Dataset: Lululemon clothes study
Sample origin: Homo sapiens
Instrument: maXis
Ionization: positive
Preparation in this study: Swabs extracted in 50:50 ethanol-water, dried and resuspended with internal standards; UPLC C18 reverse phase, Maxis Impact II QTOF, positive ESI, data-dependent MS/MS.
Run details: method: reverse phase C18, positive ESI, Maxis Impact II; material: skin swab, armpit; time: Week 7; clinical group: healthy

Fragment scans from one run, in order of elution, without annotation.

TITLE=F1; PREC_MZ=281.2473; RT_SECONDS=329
MZ	Intensity
93.065	46
94.072	77
123.117	54
208.113	54
229.073	60
235.175	48
263.232	100
264.172	44
264.266	48
270.918	48

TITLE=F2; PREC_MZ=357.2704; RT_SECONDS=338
MZ	Intensity
120.086	76
130.053	70
136.923	65
147.075	76
149.135	63
172.938	76
209.047	76
247.985	74
305.112	65
341.129	100

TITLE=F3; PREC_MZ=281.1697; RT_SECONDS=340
MZ	Intensity
145.068	19
150.029	18
154.073	22
173.046	22
174.092	25
174.113	21
231.127	20
239.084	23
265.143	22
281.171	100

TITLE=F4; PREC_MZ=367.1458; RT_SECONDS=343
MZ	Intensity
123.044	18
130.051	18
148.060	18
175.110	18
192.877	18
243.164	20
269.181	28
279.185	36
287.193	20
367.145	100

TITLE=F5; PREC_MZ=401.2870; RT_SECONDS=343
MZ	Intensity
123.112	10
133.082	9
201.119	8
339.299	9
376.908	10
384.223	8
385.157	14
396.653	8
399.333	20
401.288	100

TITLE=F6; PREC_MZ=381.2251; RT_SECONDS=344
MZ	Intensity
107.087	9
133.082	12
151.097	8
215.100	8
240.204	7
259.176	8
320.136	10
331.147	10
379.311	10
381.224	100

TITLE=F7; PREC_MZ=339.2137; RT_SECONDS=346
MZ	Intensity
109.060	9
222.155	5
241.208	6
250.195	5
253.964	6
265.186	8
323.261	7
323.967	8
337.235	5
339.215	100

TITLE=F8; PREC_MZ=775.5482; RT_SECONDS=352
MZ	Intensity
117.092	26
175.132	48
296.294	99
297.299	38
399.182	89
399.359	100
400.183	30
400.361	23
421.341	93
771.415	24

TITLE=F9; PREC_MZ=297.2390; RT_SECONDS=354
MZ	Intensity
101.050	20
104.061	19
123.121	25
157.099	13
177.166	16
219.208	23
237.218	25
265.247	18
267.145	24
297.238	100

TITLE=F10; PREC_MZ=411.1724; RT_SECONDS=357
MZ	Intensity
241.142	36
243.166	27
259.148	29
261.177	43
279.179	41
287.189	34
331.215	71
332.219	30
349.219	35
411.172	100

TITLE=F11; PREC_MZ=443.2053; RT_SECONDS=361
MZ	Intensity
107.072	6
133.085	4
142.935	4
177.114	4
195.122	9
363.253	6
363.312	65
364.314	15
437.192	4
443.206	100

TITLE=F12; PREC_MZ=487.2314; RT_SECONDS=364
MZ	Intensity
142.936	5
261.173	2
273.161	2
305.171	2
367.283	4
369.230	2
371.203	2
407.265	3
408.283	2
487.232	100

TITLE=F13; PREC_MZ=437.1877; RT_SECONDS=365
MZ	Intensity
241.149	23
287.196	29
331.223	23
341.264	36
406.807	23
419.177	35
420.191	24
421.170	25
421.240	23
437.189	100

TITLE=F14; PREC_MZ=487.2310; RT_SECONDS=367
MZ	Intensity
133.086	17
177.112	7
221.141	5
239.150	11
257.247	5
367.286	8
407.293	5
407.338	68
408.339	15
487.231	100

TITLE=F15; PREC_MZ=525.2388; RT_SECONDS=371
MZ	Intensity
225.155	15
233.067	12
243.161	14
261.166	11
287.187	9
331.213	22
375.246	11
445.282	31
446.284	14
525.240	100

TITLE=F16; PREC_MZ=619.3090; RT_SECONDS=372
MZ	Intensity
195.059	2
239.088	2
265.104	2
321.239	2
499.358	18
500.365	6
515.353	2
539.358	3
617.381	1
619.311	100

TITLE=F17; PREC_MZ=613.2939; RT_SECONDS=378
MZ	Intensity
227.143	13
233.070	26
251.081	12
269.177	15
357.256	12
375.239	20
445.286	17
533.341	19
564.447	13
613.292	100

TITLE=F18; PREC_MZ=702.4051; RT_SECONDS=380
MZ	Intensity
189.041	3
233.070	6
251.079	3
277.094	5
577.364	5
587.409	8
605.425	100
606.430	29
607.436	6
621.392	4

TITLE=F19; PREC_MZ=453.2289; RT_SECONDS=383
MZ	Intensity
117.092	13
177.112	26
313.179	11
402.259	37
402.760	13
403.261	13
403.428	12
433.188	18
437.200	12
453.228	100

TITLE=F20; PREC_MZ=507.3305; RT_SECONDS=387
MZ	Intensity
187.096	7
357.349	8
363.345	7
421.221	8
429.317	12
430.324	9
468.309	10
498.321	8
505.249	7
507.327	100

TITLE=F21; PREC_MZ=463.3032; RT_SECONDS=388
MZ	Intensity
111.038	7
187.017	7
193.076	7
209.079	8
317.224	7
337.166	7
385.293	14
393.253	8
439.153	8
463.303	100

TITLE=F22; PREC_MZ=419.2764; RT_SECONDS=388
MZ	Intensity
81.033	12
133.065	11
163.078	10
218.101	10
219.143	13
341.268	16
365.145	13
381.203	11
417.175	10
419.278	100

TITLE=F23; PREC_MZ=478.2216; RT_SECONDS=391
MZ	Intensity
107.045	12
135.085	12
151.075	11
163.075	100
164.080	32
203.108	58
327.161	68
328.166	23
399.307	29
420.240	13

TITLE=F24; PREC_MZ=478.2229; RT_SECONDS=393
MZ	Intensity
107.050	41
163.004	16
163.074	100
164.078	25
203.106	45
323.204	15
327.156	69
329.181	14
399.308	79
465.018	15

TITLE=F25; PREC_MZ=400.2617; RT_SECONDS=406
MZ	Intensity
81.064	12
115.083	16
157.134	16
177.105	13
259.156	14
296.292	15
330.197	13
397.753	41
398.181	13
400.260	100

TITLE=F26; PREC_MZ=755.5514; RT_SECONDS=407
MZ	Intensity
99.081	34
101.096	12
117.091	11
157.123	100
158.125	14
175.133	12
215.164	46
233.176	13
273.206	12
755.554	9

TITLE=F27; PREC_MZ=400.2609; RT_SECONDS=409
MZ	Intensity
107.070	23
177.095	29
203.106	36
281.057	23
289.150	24
297.177	25
339.268	34
369.715	29
398.254	44
400.260	100

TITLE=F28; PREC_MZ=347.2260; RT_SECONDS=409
MZ	Intensity
174.089	11
203.112	26
209.072	11
231.090	15
249.101	15
263.117	13
289.130	25
307.145	11
308.152	10
347.226	100

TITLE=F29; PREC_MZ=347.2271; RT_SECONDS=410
MZ	Intensity
174.056	7
191.058	11
203.115	32
209.069	7
231.087	10
249.103	7
261.154	14
289.131	10
329.169	7
347.227	100

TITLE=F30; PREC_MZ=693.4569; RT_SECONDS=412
MZ	Intensity
179.142	4
187.113	5
194.124	4
289.209	4
321.138	4
430.446	5
604.208	5
649.149	4
691.429	7
693.457	100

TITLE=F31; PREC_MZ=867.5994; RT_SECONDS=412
MZ	Intensity
283.122	8
405.259	8
631.101	7
677.480	8
679.300	7
679.490	10
697.399	11
783.302	8
829.753	8
867.605	100

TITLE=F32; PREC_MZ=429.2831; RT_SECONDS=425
MZ	Intensity
85.099	25
133.095	23
151.100	47
174.084	23
208.138	22
231.088	21
325.333	41
347.315	35
405.707	21
429.280	100

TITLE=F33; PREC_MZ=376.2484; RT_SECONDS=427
MZ	Intensity
173.051	7
203.113	17
231.092	6
232.131	9
261.153	5
271.126	5
289.132	9
347.176	9
348.181	5
376.249	100

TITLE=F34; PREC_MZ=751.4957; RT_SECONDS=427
MZ	Intensity
115.111	5
218.107	4
377.236	4
385.235	3
386.745	5
392.220	4
458.356	6
504.328	4
515.256	4
751.497	100

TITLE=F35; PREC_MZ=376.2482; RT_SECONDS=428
MZ	Intensity
203.069	5
203.112	19
231.093	7
231.128	5
232.132	11
249.102	14
289.133	12
347.173	11
347.225	5
376.249	100

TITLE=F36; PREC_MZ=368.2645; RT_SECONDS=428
MZ	Intensity
115.110	48
117.091	100
173.154	50
175.133	63
213.098	28
233.187	38
234.177	46
235.190	25
268.275	25
347.729	27

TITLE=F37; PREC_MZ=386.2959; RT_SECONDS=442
MZ	Intensity
99.081	5
101.095	5
115.077	7
115.112	20
117.091	100
118.092	7
173.153	21
175.133	45
233.176	22
291.217	8

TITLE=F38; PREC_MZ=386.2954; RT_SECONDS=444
MZ	Intensity
99.082	30
101.098	13
115.110	21
117.092	100
118.094	16
173.154	43
175.134	71
233.174	32
291.214	22
368.392	26

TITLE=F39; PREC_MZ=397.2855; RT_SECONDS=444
MZ	Intensity
81.030	30
101.096	18
115.111	61
117.090	100
173.154	46
175.132	40
231.190	37
233.176	22
369.277	17
371.240	16

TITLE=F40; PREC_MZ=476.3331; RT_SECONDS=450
MZ	Intensity
81.030	24
99.080	64
115.075	39
117.091	62
157.122	100
175.134	39
215.165	43
233.174	45
291.216	16
371.236	15

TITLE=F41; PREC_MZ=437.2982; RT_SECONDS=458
MZ	Intensity
90.063	3
115.112	5
117.092	4
173.154	7
388.277	4
426.799	4
429.367	3
434.797	3
435.302	6
437.296	100

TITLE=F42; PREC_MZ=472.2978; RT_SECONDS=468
MZ	Intensity
115.111	70
174.071	61
191.003	51
209.029	93
247.045	73
249.058	46
305.093	48
365.121	53
470.796	50
472.298	100

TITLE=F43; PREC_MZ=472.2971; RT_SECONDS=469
MZ	Intensity
115.112	68
173.156	100
193.018	48
208.012	54
247.050	42
251.062	42
307.110	44
308.118	41
407.184	47
472.297	86

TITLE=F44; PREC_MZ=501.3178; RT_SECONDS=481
MZ	Intensity
115.113	63
166.127	35
173.155	45
175.137	44
191.022	82
234.086	37
249.065	71
305.087	35
307.099	34
501.317	100

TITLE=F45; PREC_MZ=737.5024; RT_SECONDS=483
MZ	Intensity
115.114	28
116.115	28
291.077	31
306.250	33
479.262	27
604.403	30
656.510	27
699.503	30
734.541	31
735.530	100

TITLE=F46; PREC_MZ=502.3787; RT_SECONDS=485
MZ	Intensity
101.096	8
115.074	7
115.112	45
117.091	100
118.095	17
173.153	41
174.155	7
175.133	47
233.175	25
291.214	13

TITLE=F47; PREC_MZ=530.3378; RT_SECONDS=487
MZ	Intensity
115.111	29
173.156	16
175.134	19
191.017	16
209.030	20
233.174	14
249.061	20
307.102	18
365.147	13
530.336	100

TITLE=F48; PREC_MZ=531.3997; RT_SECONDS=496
MZ	Intensity
101.096	7
115.076	12
115.112	64
117.091	100
118.096	7
173.154	47
175.133	64
176.136	10
233.175	41
291.216	15

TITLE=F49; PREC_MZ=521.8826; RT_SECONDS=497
MZ	Intensity
101.094	26
115.113	100
117.092	55
173.154	69
186.130	27
214.154	44
241.205	25
301.325	24
330.231	31
513.384	36

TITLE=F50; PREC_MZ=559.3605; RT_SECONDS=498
MZ	Intensity
115.113	31
117.089	27
173.150	29
189.002	26
234.176	21
247.048	28
261.154	20
423.188	21
557.440	35
559.356	100

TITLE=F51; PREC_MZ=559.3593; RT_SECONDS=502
MZ	Intensity
117.094	28
173.151	37
175.136	27
191.025	25
209.033	23
233.044	23
247.051	37
249.057	32
539.267	29
559.360	100

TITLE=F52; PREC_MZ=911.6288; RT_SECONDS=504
MZ	Intensity
487.164	11
513.298	14
589.407	13
685.583	7
861.677	11
907.637	11
908.663	23
909.030	9
909.644	100
909.732	13

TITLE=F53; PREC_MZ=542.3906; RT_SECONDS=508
MZ	Intensity
81.031	29
115.112	100
117.091	68
173.154	100
175.132	68
185.132	26
231.195	28
233.175	65
249.218	21
292.213	21

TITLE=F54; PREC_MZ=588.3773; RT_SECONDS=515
MZ	Intensity
115.073	29
115.111	61
117.090	88
173.154	100
175.133	48
231.197	28
233.177	33
291.217	41
349.256	34
588.377	42

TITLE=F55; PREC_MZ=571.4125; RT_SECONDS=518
MZ	Intensity
81.032	20
101.097	16
115.112	76
117.091	46
173.153	100
174.157	14
175.133	45
231.194	17
233.174	42
291.217	16

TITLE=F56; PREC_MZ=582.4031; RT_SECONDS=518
MZ	Intensity
115.111	12
118.097	9
173.153	21
214.157	8
243.178	7
544.367	8
561.359	7
571.921	9
579.979	7
582.405	100

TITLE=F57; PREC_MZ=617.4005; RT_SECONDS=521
MZ	Intensity
115.111	74
117.094	56
162.971	58
173.150	60
175.134	100
231.191	62
232.097	80
233.174	60
249.061	58
617.407	88

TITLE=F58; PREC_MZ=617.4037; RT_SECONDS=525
MZ	Intensity
115.076	33
115.110	74
117.092	80
173.156	100
175.135	44
233.114	29
233.175	67
291.213	34
349.259	35
617.405	47

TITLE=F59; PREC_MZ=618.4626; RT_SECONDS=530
MZ	Intensity
101.095	13
115.076	10
115.112	65
117.091	100
173.153	59
175.133	84
231.195	11
233.175	34
291.219	13
349.258	10

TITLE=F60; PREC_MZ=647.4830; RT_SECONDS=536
MZ	Intensity
101.096	26
115.076	23
115.112	72
117.091	87
173.153	100
175.133	100
231.197	28
233.174	35
291.215	22
407.301	15

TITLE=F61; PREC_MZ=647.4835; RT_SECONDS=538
MZ	Intensity
101.096	14
115.075	15
115.112	66
117.091	100
173.154	78
175.133	69
231.196	12
233.175	45
291.215	17
349.255	11

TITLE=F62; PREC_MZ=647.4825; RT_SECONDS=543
MZ	Intensity
101.096	13
115.075	16
115.112	75
117.092	95
173.153	100
174.158	12
175.133	69
231.196	11
233.175	43
291.217	22

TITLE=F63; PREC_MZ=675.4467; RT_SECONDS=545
MZ	Intensity
101.096	27
115.076	39
115.100	35
173.154	100
174.157	61
176.139	44
231.194	53
233.174	61
349.268	26
675.451	39

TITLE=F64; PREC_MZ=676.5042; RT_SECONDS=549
MZ	Intensity
101.098	12
115.075	16
115.112	100
117.091	78
173.154	80
174.158	18
175.133	98
231.198	21
233.175	58
291.217	23

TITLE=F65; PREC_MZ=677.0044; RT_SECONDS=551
MZ	Intensity
101.095	15
115.112	74
117.091	100
135.103	13
173.153	77
174.158	15
175.134	57
231.197	18
233.174	50
291.217	22

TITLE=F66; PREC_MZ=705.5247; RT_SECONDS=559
MZ	Intensity
115.074	19
115.112	66
117.091	100
173.154	75
174.158	16
175.133	76
231.196	20
233.175	42
291.217	24
349.255	18

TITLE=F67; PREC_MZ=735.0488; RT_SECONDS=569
MZ	Intensity
99.080	29
115.112	100
117.090	89
159.140	26
173.155	91
175.134	75
231.198	39
233.175	86
291.219	46
407.307	24

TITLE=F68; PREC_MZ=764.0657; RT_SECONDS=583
MZ	Intensity
101.098	20
115.073	18
115.111	84
117.090	84
173.154	100
175.133	88
231.197	30
233.176	65
349.259	20
465.356	20

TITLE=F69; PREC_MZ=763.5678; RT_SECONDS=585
MZ	Intensity
97.062	21
115.076	40
115.110	31
117.091	59
173.118	24
173.153	100
175.132	46
176.139	27
231.199	49
233.174	28

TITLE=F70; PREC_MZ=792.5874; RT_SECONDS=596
MZ	Intensity
115.075	9
115.112	44
117.092	74
173.154	100
174.158	12
175.134	52
231.196	24
233.174	31
291.218	17
349.258	10

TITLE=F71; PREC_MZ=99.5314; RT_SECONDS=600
MZ	Intensity
79.017	18
87.003	18
88.004	32
88.023	100
90.018	12
97.005	17
97.029	88
